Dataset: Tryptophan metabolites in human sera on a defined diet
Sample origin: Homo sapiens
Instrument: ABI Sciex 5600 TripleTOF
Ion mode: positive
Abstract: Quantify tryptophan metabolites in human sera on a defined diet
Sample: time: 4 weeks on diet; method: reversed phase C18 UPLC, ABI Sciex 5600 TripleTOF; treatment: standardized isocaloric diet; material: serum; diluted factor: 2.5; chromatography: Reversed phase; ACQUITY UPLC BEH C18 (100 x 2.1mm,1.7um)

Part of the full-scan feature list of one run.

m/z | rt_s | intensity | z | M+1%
247.265 | 1109 | 1.9e2 | - | -
133.113 | 1109 | 1.9e2 | - | -
151.163 | 1109 | 1.8e2 | - | -
81.076 | 1109 | 1.8e2 | - | -
350.296 | 1109 | 1.7e2 | - | -
137.108 | 1109 | 1.5e2 | - | -
255.224 | 1109 | 1.4e2 | - | -
391.402 | 1109 | 1.1e2 | - | -
213.208 | 1109 | 8.9e1 | - | -
325.249 | 1111 | 1.2e3 | 1 | 21
441.351 | 1111 | 6.6e2 | 1 | 38
429.300 | 1111 | 2.2e2 | - | -
352.211 | 1111 | 2.1e2 | - | -
405.421 | 1111 | 1.7e2 | - | -
387.229 | 1111 | 1.5e2 | - | -
280.294 | 1111 | 1.5e2 | - | -
324.364 | 1111 | 1.5e2 | - | -
227.224 | 1111 | 1.5e2 | - | -
234.117 | 1111 | 1.3e2 | - | -
446.389 | 1111 | 9.6e1 | - | -
301.111 | 1111 | 9.1e1 | - | -
327.214 | 1111 | 8.8e1 | - | -
455.373 | 1111 | 8.4e1 | - | -
366.417 | 1113 | 6.9e2 | 1 | 31
417.423 | 1113 | 4.0e2 | - | -
313.181 | 1113 | 2.5e2 | - | -
490.422 | 1113 | 1.9e2 | - | -
401.351 | 1113 | 1.5e2 | - | -
355.151 | 1113 | 1.3e2 | - | -
275.193 | 1113 | 1.1e2 | - | -
253.207 | 1113 | 9.3e1 | - | -
375.332 | 1113 | 9.2e1 | - | -
236.264 | 1116 | 3.5e2 | - | -
383.340 | 1116 | 2.5e2 | - | -
341.310 | 1116 | 1.7e2 | - | -
311.183 | 1116 | 1.4e2 | - | -
249.212 | 1116 | 1.3e2 | - | -
366.183 | 1116 | 1.3e2 | - | -
295.186 | 1116 | 1.3e2 | - | -
403.369 | 1116 | 1.2e2 | - | -
251.210 | 1116 | 8.2e1 | - | -
421.379 | 1118 | 2.3e2 | 1 | 43
341.134 | 1118 | 2.1e2 | - | -
477.498 | 1118 | 2.1e2 | - | -
350.329 | 1118 | 1.1e2 | - | -
218.135 | 1118 | 1.1e2 | - | -
164.160 | 1118 | 1.0e2 | - | -
327.117 | 1118 | 1.0e2 | - | -
297.203 | 1118 | 9.1e1 | - | -
257.279 | 1118 | 6.5e1 | - | -
413.373 | 1122 | 3.2e2 | - | -
114.101 | 1122 | 3.1e2 | - | -
401.389 | 1122 | 3.0e2 | - | -
150.142 | 1122 | 2.7e2 | - | -
136.125 | 1122 | 2.6e2 | - | -
325.310 | 1122 | 2.4e2 | - | -
69.049 | 1122 | 2.3e2 | - | -
103.964 | 1122 | 1.2e2 | - | -
353.237 | 1122 | 9.6e1 | - | -
271.147 | 1122 | 8.6e1 | - | -
335.165 | 1125 | 7.7e2 | - | -
308.331 | 1125 | 3.9e2 | - | -
367.343 | 1125 | 3.5e2 | - | -
369.341 | 1125 | 3.4e2 | - | -
173.096 | 1125 | 2.8e2 | - | -
336.318 | 1125 | 2.8e2 | - | -
300.181 | 1125 | 2.3e2 | - | -
477.452 | 1125 | 1.8e2 | - | -
437.393 | 1125 | 1.7e2 | - | -
181.104 | 1125 | 1.3e2 | - | -
153.105 | 1125 | 1.1e2 | - | -
67.033 | 1127 | 6.7e2 | - | -
367.380 | 1127 | 6.2e2 | 1 | 39
53.017 | 1127 | 4.4e2 | - | -
55.045 | 1127 | 3.6e2 | - | -
359.336 | 1127 | 1.6e2 | - | -
199.116 | 1127 | 1.6e2 | - | -
402.389 | 1127 | 1.4e2 | - | -
251.154 | 1127 | 9.4e1 | - | -
452.442 | 1127 | 9.1e1 | - | -
187.079 | 1127 | 9.0e1 | - | -
115.104 | 1127 | 8.9e1 | - | -
92.044 | 1127 | 8.0e1 | - | -
268.131 | 1127 | 7.8e1 | - | -
251.229 | 1129 | 3.2e2 | - | -
495.466 | 1129 | 3.1e2 | - | -
429.377 | 1129 | 2.8e2 | - | -
283.294 | 1129 | 2.5e2 | - | -
395.435 | 1129 | 2.3e2 | - | -
273.198 | 1129 | 2.1e2 | - | -
473.411 | 1129 | 1.7e2 | - | -
431.406 | 1129 | 1.3e2 | - | -
213.134 | 1129 | 1.2e2 | - | -
386.360 | 1129 | 1.1e2 | - | -
183.157 | 1129 | 1.1e2 | - | -
371.207 | 1129 | 1.0e2 | - | -
169.138 | 1129 | 7.9e1 | - | -
419.365 | 1132 | 6.4e2 | - | -
279.300 | 1132 | 2.6e2 | - | -
373.315 | 1132 | 2.2e2 | - | -
